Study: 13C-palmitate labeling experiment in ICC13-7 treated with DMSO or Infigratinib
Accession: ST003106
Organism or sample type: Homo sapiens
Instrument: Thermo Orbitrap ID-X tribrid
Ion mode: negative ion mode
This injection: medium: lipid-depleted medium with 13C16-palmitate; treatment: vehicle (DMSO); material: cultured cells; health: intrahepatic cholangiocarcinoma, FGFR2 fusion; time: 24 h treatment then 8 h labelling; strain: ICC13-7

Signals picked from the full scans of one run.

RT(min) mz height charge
11.00 249.038 3.0e5 -
11.00 76.970 2.5e5 -
11.00 190.094 1.8e5 -
11.00 390.134 1.2e5 -
11.00 216.043 1.2e5 -
11.01 180.067 1.2e6 1
11.01 135.895 4.3e5 -
11.01 175.043 2.9e5 -
11.01 130.087 1.3e5 -
11.01 132.900 1.3e5 -
11.07 89.024 3.5e5 -
11.07 386.103 3.1e5 1
11.07 208.935 1.1e5 -
11.09 135.895 2.2e5 1
11.09 132.900 2.0e5 -
11.09 175.043 1.3e5 -
11.15 212.023 5.0e5 1
11.15 106.981 1.4e5 -
11.15 290.066 1.1e5 -
11.17 136.892 6.6e5 -
11.23 70.946 5.5e5 -
11.23 291.060 5.5e5 -
11.23 94.925 3.8e5 -
11.23 311.045 1.4e5 -
11.25 134.895 1.4e6 -
11.31 92.928 5.0e5 -
11.31 193.979 2.1e5 -
11.31 149.046 1.7e5 1
11.31 214.049 1.4e5 -
11.32 134.895 1.1e6 -
11.39 92.928 5.5e5 -
11.39 149.046 1.3e5 1
11.41 175.043 1.1e5 -
11.47 70.946 8.3e5 -
11.47 74.940 1.2e5 -
11.56 87.973 4.3e5 -
11.56 125.946 1.8e5 -
11.57 136.892 2.2e5 -
11.64 140.976 1.4e6 -
11.64 92.928 4.4e5 -
11.64 144.970 2.6e5 -
11.64 123.949 1.9e5 -
11.66 134.895 6.9e5 -
11.66 181.072 1.3e5 1
11.72 245.043 1.1e6 -
11.72 217.048 1.1e6 1
11.72 218.033 2.7e5 1
11.72 250.976 1.3e5 -
11.72 135.895 1.3e5 1
11.72 303.980 1.3e5 -
11.72 462.989 1.1e5 -
11.72 460.992 9.9e4 -
11.74 134.895 1.2e6 -
11.74 135.030 1.2e6 1
11.74 136.892 4.0e5 -
11.74 131.035 1.6e5 -
11.74 179.056 1.0e5 -
11.80 72.943 1.3e6 -
11.80 96.971 2.1e5 -
11.80 171.006 2.1e5 -
11.80 248.979 2.0e5 -
11.80 301.983 1.8e5 -
11.80 172.036 1.7e5 -
11.80 167.021 1.1e5 -
11.81 135.030 8.9e5 1
11.88 70.946 1.6e6 -
11.88 142.973 1.4e6 -
11.88 193.979 6.0e5 -
11.88 144.970 4.1e5 -
11.88 197.973 3.7e5 -
11.88 128.035 3.5e5 1
11.88 125.946 3.0e5 -
11.88 106.923 1.8e5 -
11.88 144.870 1.3e5 -
11.88 146.867 1.3e5 -
11.88 246.982 1.1e5 -
11.88 356.983 9.9e4 -
11.88 127.943 9.8e4 -
11.89 125.001 1.1e5 -
11.89 135.030 1.1e5 -
11.96 89.024 1.1e6 -
11.96 195.976 8.5e5 -
11.96 166.039 5.7e5 -
11.96 89.970 5.0e5 -
11.96 125.946 2.6e5 -
11.96 108.920 1.7e5 -
11.96 217.032 1.2e5 -
11.96 328.484 1.1e5 -
11.96 164.839 1.1e5 -
11.96 330.481 1.1e5 -
11.97 130.062 1.1e6 1
11.97 144.030 4.9e5 1
11.97 112.986 3.6e5 -
11.97 117.019 3.0e5 1
11.97 166.028 2.7e5 -
11.97 168.036 1.7e5 1
11.97 164.840 1.6e5 -
11.97 142.973 1.2e5 -
11.97 129.056 1.1e5 -
12.03 165.040 2.6e5 -
